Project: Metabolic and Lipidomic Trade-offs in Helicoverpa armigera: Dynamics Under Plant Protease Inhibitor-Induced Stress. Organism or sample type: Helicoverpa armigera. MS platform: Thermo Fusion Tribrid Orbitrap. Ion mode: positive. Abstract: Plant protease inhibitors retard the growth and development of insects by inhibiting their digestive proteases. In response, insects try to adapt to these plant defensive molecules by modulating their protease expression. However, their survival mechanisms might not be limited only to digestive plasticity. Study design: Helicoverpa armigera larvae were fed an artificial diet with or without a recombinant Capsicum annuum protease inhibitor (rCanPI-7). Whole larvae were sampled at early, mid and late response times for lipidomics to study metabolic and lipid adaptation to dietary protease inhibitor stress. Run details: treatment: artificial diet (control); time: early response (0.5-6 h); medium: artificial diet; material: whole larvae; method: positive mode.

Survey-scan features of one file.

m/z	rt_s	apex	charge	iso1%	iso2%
661.509	597	1.1e5	-	-	-
700.487	599	8.0e5	1	45	-
426.428	599	5.2e5	-	-	-
938.504	599	3.7e5	-	-	-
614.532	599	3.1e5	1	52	-
431.383	599	2.8e5	-	-	-
776.576	601	9.8e5	1	46	12
407.288	601	6.8e5	1	30	-
516.422	601	2.3e5	-	-	-
537.448	601	8.9e4	-	-	-
675.504	603	6.6e5	1	41	-
531.405	603	6.1e5	1	31	-
293.209	603	2.1e5	-	-	-
983.710	603	1.5e5	1	69	-
787.056	603	1.3e5	-	-	-
553.386	603	1.3e5	-	-	-
462.358	603	1.2e5	-	-	-
647.461	603	9.6e4	-	-	-
287.220	603	8.4e4	-	-	-
263.235	603	8.1e4	-	-	-
534.484	603	7.7e4	-	-	-
555.350	603	6.9e4	-	-	-
977.664	603	5.4e4	-	-	-
973.711	603	4.5e4	-	-	-
902.570	605	6.3e5	1	57	-
726.502	605	4.8e5	1	39	-
705.550	605	2.6e5	1	48	-
608.462	605	1.5e5	-	-	-
654.553	605	1.3e5	-	-	-
549.448	605	1.0e5	-	-	-
961.668	605	8.8e4	-	-	-
261.219	605	8.6e4	-	-	-
521.378	605	6.8e4	-	-	-
556.438	605	6.3e4	-	-	-
279.157	605	5.7e4	-	-	-
622.501	605	5.2e4	-	-	-
855.563	605	5.1e4	-	-	-
665.542	606	9.5e5	-	-	-
575.500	606	8.7e5	1	42	-
747.513	606	8.0e5	1	38	-
279.230	606	7.5e5	1	18	-
589.479	606	6.4e5	1	36	-
769.495	606	5.4e5	1	41	-
760.507	606	4.8e5	1	48	-
571.509	606	3.7e5	-	-	-
528.495	606	2.8e5	1	32	-
791.477	606	2.0e5	-	-	-
706.526	606	1.2e5	-	-	-
445.332	606	1.2e5	-	-	-
634.536	606	1.1e5	-	-	-
709.522	606	1.1e5	-	-	-
471.380	606	1.1e5	-	-	-
982.699	606	1.1e5	-	-	-
955.678	606	9.5e4	-	-	-
673.477	606	8.8e4	-	-	-
859.464	606	8.2e4	-	-	-
614.568	606	7.8e4	-	-	-
790.584	606	7.4e4	-	-	-
719.457	606	7.2e4	-	-	-
567.478	606	6.9e4	-	-	-
564.532	606	6.5e4	-	-	-
794.573	608	7.6e5	1	50	13
635.510	608	2.5e5	1	40	-
353.266	608	1.4e5	-	-	-
337.271	608	1.4e5	-	-	-
710.469	608	1.3e5	-	-	-
278.218	608	5.9e4	-	-	-
958.699	608	5.6e4	-	-	-
671.461	610	8.9e5	1	46	-
861.544	610	6.7e5	1	44	15
883.525	610	6.3e5	1	45	15
799.528	610	6.2e5	1	50	16
297.240	610	4.6e5	-	-	-
598.527	610	3.2e5	-	-	-
739.531	610	2.5e5	1	38	-
623.532	610	2.4e5	-	-	-
623.458	610	1.7e5	1	47	-
905.508	610	1.5e5	1	70	-
429.370	610	1.4e5	-	-	-
691.445	610	9.2e4	-	-	-
624.516	612	9.9e5	1	38	-
704.518	612	9.0e5	1	42	-
790.554	612	6.5e5	1	47	-
696.537	612	5.9e5	1	42	-
608.493	612	5.0e5	-	-	-
677.528	612	1.6e5	1	45	-
617.451	612	1.5e5	1	49	-
693.564	612	1.3e5	-	-	-
979.680	612	1.0e5	-	-	-
773.528	612	1.0e5	-	-	-
645.445	612	1.0e5	-	-	-
950.723	612	9.6e4	-	-	-
973.494	612	9.0e4	-	-	-
563.463	612	8.7e4	-	-	-
747.597	612	7.7e4	-	-	-
587.462	612	6.7e4	-	-	-
353.230	612	5.9e4	-	-	-
413.263	612	4.9e4	-	-	-
385.348	612	4.6e4	-	-	-
965.700	614	5.1e5	1	63	-
736.529	614	2.2e5	1	49	-
981.695	614	1.6e5	-	-	-
872.559	614	1.6e5	1	50	-
830.488	614	1.4e5	-	-	-
788.610	614	1.4e5	-	-	-
805.609	614	7.1e4	-	-	-
556.490	614	6.5e4	-	-	-
620.505	614	6.5e4	-	-	-
526.516	616	5.1e5	1	36	-
790.531	616	4.2e5	-	-	-
963.684	616	3.9e5	1	74	-
820.502	616	3.8e5	1	47	-
730.496	616	2.5e5	-	-	-
808.505	616	2.5e5	1	51	-
617.472	616	2.3e5	1	53	-
406.326	616	1.7e5	-	-	-
810.524	616	1.6e5	-	-	-
511.324	616	1.1e5	-	-	-
846.545	616	9.3e4	-	-	-
577.363	616	7.6e4	-	-	-
956.684	616	7.6e4	-	-	-
957.693	616	7.5e4	-	-	-
866.570	618	3.5e5	-	-	-
722.508	618	2.1e5	-	-	-
605.472	618	1.9e5	-	-	-
784.543	618	1.4e5	-	-	-
571.430	618	1.1e5	-	-	-
664.510	618	9.4e4	-	-	-
700.541	618	7.8e4	-	-	-
644.491	618	7.3e4	-	-	-
624.535	618	7.2e4	-	-	-
832.503	618	6.8e4	-	-	-
573.445	620	9.1e5	1	37	-
647.508	620	7.5e5	1	46	-
608.521	620	6.4e5	1	42	-
959.732	620	5.4e5	-	-	-
786.596	620	3.9e5	-	-	-
563.491	620	3.4e5	-	-	-
758.466	620	2.9e5	-	-	-
612.516	620	2.6e5	-	-	-
613.477	620	2.5e5	-	-	-
730.572	620	2.3e5	-	-	-
628.548	620	1.8e5	-	-	-
582.505	620	1.2e5	-	-	-
795.510	620	1.2e5	-	-	-
727.571	622	7.5e5	-	-	-
961.748	622	4.5e5	-	-	-
490.459	622	3.5e5	-	-	-
713.540	622	3.4e5	-	-	-
627.535	622	3.2e5	-	-	-
820.624	622	2.3e5	-	-	-
619.526	622	1.7e5	-	-	-
295.225	626	9.8e5	-	-	-
203.085	626	9.2e5	-	-	-
573.484	626	8.2e5	-	-	-
585.561	626	7.3e5	-	-	-
677.520	626	7.2e5	-	-	-
584.559	626	5.2e5	-	-	-
718.537	627	5.3e5	-	-	-
854.572	629	4.7e5	-	-	-
784.617	631	8.8e5	-	-	-
783.482	631	5.1e5	-	-	-
732.574	634	7.5e5	-	-	-
777.110	636	5.7e5	-	-	-
692.564	636	5.1e5	-	-	-
553.483	638	2.9e5	-	-	-
1196.835	639	7.3e5	-	-	-
537.488	639	3.9e5	-	-	-
577.520	643	6.1e5	1	45	-
766.559	645	9.9e5	1	53	-
589.483	645	3.8e5	-	-	-
353.268	645	2.1e5	-	-	-
617.515	646	8.5e5	1	43	-
683.511	646	7.9e5	-	-	-
635.525	646	6.6e5	1	44	-
727.576	646	6.2e5	1	65	-
801.548	646	5.5e5	-	-	-
723.540	646	5.0e5	-	-	-
369.351	646	5.0e5	-	-	-
1182.325	646	5.0e5	1	81	-
591.499	646	4.5e5	-	-	-
826.606	648	9.9e5	1	63	-
492.478	648	9.4e5	1	51	-
1195.331	648	9.0e5	2	171	-
631.491	648	7.8e5	-	-	-
885.546	648	7.3e5	1	57	-
783.639	648	6.2e5	-	-	-
532.470	650	6.6e5	-	-	-
608.525	650	5.1e5	1	40	-
802.596	650	4.0e5	-	-	-
504.478	650	3.1e5	-	-	-
691.512	652	8.4e5	-	-	-
673.529	652	7.3e5	-	-	-
691.576	652	5.6e5	-	-	-
598.541	652	5.3e5	1	47	-
762.528	652	5.1e5	-	-	-
936.749	652	4.6e5	-	-	-
603.496	652	4.6e5	-	-	-
810.526	652	4.3e5	-	-	-
601.480	652	3.7e5	-	-	-
574.452	652	3.2e5	-	-	-
874.584	652	2.6e5	-	-	-
544.458	652	2.3e5	-	-	-
956.718	652	2.1e5	-	-	-
721.587	653	9.9e5	-	-	-
958.735	653	9.0e5	-	-	-
581.514	653	8.0e5	-	-	-
760.487	653	7.8e5	1	62	-
566.551	653	7.7e5	1	47	-
934.735	653	7.6e5	1	58	-
716.554	653	5.9e5	-	-	-
944.756	653	5.7e5	1	77	-
580.493	653	5.3e5	1	44	-
693.578	653	4.5e5	-	-	-
624.520	653	2.7e5	-	-	-
804.613	655	7.5e5	1	60	-
567.499	655	2.9e5	-	-	-
786.602	655	2.5e5	-	-	-
559.472	655	1.7e5	-	-	-
703.612	657	7.6e5	-	-	-
610.541	657	5.3e5	1	51	-
333.300	657	2.5e5	-	-	-
604.370	657	1.6e5	-	-	-
593.514	659	5.0e5	-	-	-
750.544	659	4.6e5	-	-	-
959.739	659	4.5e5	-	-	-
932.719	659	4.2e5	-	-	-
512.504	659	3.1e5	-	-	-
584.525	659	2.7e5	-	-	-
822.648	659	2.2e5	-	-	-
663.545	660	7.1e5	-	-	-
748.596	660	2.2e5	-	-	-
786.502	662	3.9e5	-	-	-
755.540	664	2.7e5	-	-	-
766.540	665	9.5e5	-	-	-
752.414	665	6.9e5	-	-	-
707.594	665	3.7e5	-	-	-
796.527	665	3.1e5	-	-	-
704.523	667	8.0e5	-	-	-
576.499	667	5.8e5	-	-	-
675.544	669	9.7e5	1	44	-
865.580	669	5.5e5	-	-	-
1162.855	669	4.7e5	-	-	-
524.504	669	2.6e5	-	-	-
779.099	671	3.4e5	-	-	-
1187.364	672	9.3e5	2	125	-
784.507	672	8.8e5	-	-	-
202.078	672	5.1e5	-	-	-
1188.871	672	5.1e5	-	-	-
1173.345	672	4.4e5	-	-	-
536.504	672	3.5e5	-	-	-
883.611	674	6.7e5	-	-	-
1148.843	674	5.0e5	-	-	-
554.515	674	4.5e5	-	-	-
778.110	676	9.1e5	-	-	-
791.145	676	7.5e5	1	51	-
1161.350	676	6.9e5	-	-	-
822.540	676	6.9e5	-	-	-
784.496	676	5.3e5	-	-	-
1199.862	676	4.2e5	-	-	-
1172.341	676	2.6e5	-	-	-
701.531	677	5.9e5	-	-	-
720.555	679	4.2e5	-	-	-
1188.370	681	7.6e5	-	-	-
1198.356	681	4.2e5	2	148	-
620.526	681	3.9e5	-	-	-
721.558	681	3.3e5	-	-	-
874.556	683	9.8e5	1	46	-
700.528	683	9.7e5	-	-	-
612.593	683	9.2e5	1	41	-
1199.360	683	9.0e5	-	-	-
758.633	683	4.1e5	-	-	-
848.540	683	3.9e5	-	-	-
752.521	683	3.3e5	-	-	-
963.770	683	2.9e5	-	-	-
333.300	683	2.0e5	-	-	-
610.542	684	9.1e5	1	44	-
692.522	684	5.3e5	-	-	-
738.589	686	6.7e5	1	52	50
739.574	686	6.0e5	1	56	-
577.520	686	5.1e5	-	-	-
595.513	686	3.5e5	-	-	-
796.527	686	2.8e5	-	-	-
446.120	686	2.5e5	-	-	-
832.583	688	8.0e5	1	42	-
828.624	688	5.4e5	1	56	-
702.543	688	4.5e5	-	-	-
823.543	688	2.8e5	-	-	-
640.624	689	9.9e5	-	-	-
561.488	689	8.0e5	1	40	-
556.530	689	5.4e5	-	-	-
587.465	689	5.4e5	1	40	-
711.540	689	5.1e5	-	-	-
802.596	689	5.1e5	-	-	-
769.584	689	5.0e5	1	46	-
949.712	689	3.0e5	-	-	-
759.614	689	2.4e5	-	-	-
748.527	691	9.0e5	1	41	-
532.509	691	7.0e5	-	-	-
746.613	691	6.6e5	-	-	-
568.530	691	4.5e5	1	31	-
916.725	691	4.1e5	1	62	-
550.519	691	3.3e5	-	-	-
602.512	691	2.7e5	-	-	-
544.509	691	2.4e5	-	-	-
514.483	691	2.0e5	-	-	-
497.457	693	3.8e5	1	49	-
580.502	693	2.8e5	-	-	-
702.544	693	1.8e5	-	-	-
415.357	693	1.7e5	-	-	-
295.227	693	1.4e5	-	-	-
744.595	695	9.4e5	1	42	-
572.489	695	4.0e5	-	-	-
1178.013	695	3.9e5	-	-	-
641.627	695	3.6e5	-	-	-
1177.010	695	2.6e5	-	-	-
942.740	696	9.8e5	1	59	-
603.535	696	8.2e5	1	48	-
613.481	696	6.0e5	1	55	-
591.499	696	5.8e5	1	41	-
674.536	696	5.3e5	-	-	-
552.499	696	1.9e5	-	-	-
1173.963	696	1.7e5	-	-	-
634.566	698	6.3e5	-	-	-
1199.977	698	3.3e5	-	-	-
634.582	698	3.1e5	-	-	-
557.454	698	3.1e5	-	-	-
715.548	698	2.4e5	-	-	-
573.525	698	2.2e5	-	-	-
433.368	698	2.1e5	-	-	-
634.493	698	1.9e5	-	-	-
339.289	698	1.7e5	-	-	-
639.306	698	1.2e5	-	-	-
384.347	698	1.2e5	-	-	-
927.749	700	3.8e5	-	-	-
537.395	700	2.4e5	-	-	-
583.470	702	8.2e5	1	49	-
768.591	702	6.9e5	-	-	-
515.413	702	6.0e5	1	48	-
788.517	702	5.7e5	1	44	-
619.522	702	4.3e5	-	-	-
567.535	702	4.0e5	-	-	-
792.550	702	3.4e5	-	-	-
816.577	702	3.1e5	-	-	-
261.221	702	2.4e5	-	-	-
662.556	702	2.2e5	-	-	-
656.583	703	6.3e5	-	-	-
714.544	703	5.4e5	-	-	-
926.745	703	3.8e5	-	-	-
568.540	703	3.6e5	-	-	-
601.481	703	3.2e5	-	-	-
528.499	703	3.0e5	-	-	-
792.596	703	2.4e5	-	-	-
691.577	705	6.3e5	1	45	-
511.472	705	5.4e5	1	39	-
760.638	707	7.4e5	-	-	-
772.078	707	6.3e5	-	-	-
850.556	707	6.1e5	1	35	-
798.543	707	4.3e5	-	-	-
951.726	707	2.8e5	-	-	-
622.541	708	9.0e5	1	45	-
1187.750	708	6.1e5	1	68	-
783.071	708	4.6e5	1	74	-
804.623	708	3.4e5	-	-	-
716.560	708	2.1e5	-	-	-
742.619	708	1.6e5	-	-	-
576.535	710	8.1e5	1	55	-
702.544	710	7.2e5	-	-	-
552.535	710	6.6e5	1	51	-
740.559	710	6.3e5	1	59	-
1152.873	710	4.9e5	-	-	-
820.584	710	1.8e5	-	-	-
707.491	712	4.8e5	1	67	-
708.512	712	4.1e5	-	-	-
534.525	712	3.9e5	-	-	-
1160.877	712	2.6e5	-	-	-
1175.867	712	1.8e5	-	-	-
796.077	714	5.3e5	-	-	-
768.077	714	3.5e5	2	115	-
785.088	715	9.3e5	-	-	-
918.740	715	7.1e5	-	-	-
1177.381	715	4.2e5	2	96	-
293.247	715	3.9e5	-	-	-
794.607	715	3.8e5	-	-	-
452.483	715	2.5e5	-	-	-
772.629	717	8.8e5	-	-	-
781.087	717	7.3e5	2	62	-
766.620	717	5.6e5	-	-	-
564.507	717	3.7e5	-	-	-
797.591	719	9.5e5	2	118	-
584.525	719	8.0e5	1	46	-
197.153	719	1.5e5	-	-	-
830.639	721	5.8e5	-	-	-
720.555	721	3.9e5	-	-	-
537.488	721	3.5e5	-	-	-
590.515	721	3.5e5	-	-	-
197.151	721	2.5e5	-	-	-
563.504	722	9.8e5	-	-	-
660.578	722	6.8e5	1	36	-
704.559	722	5.2e5	-	-	-
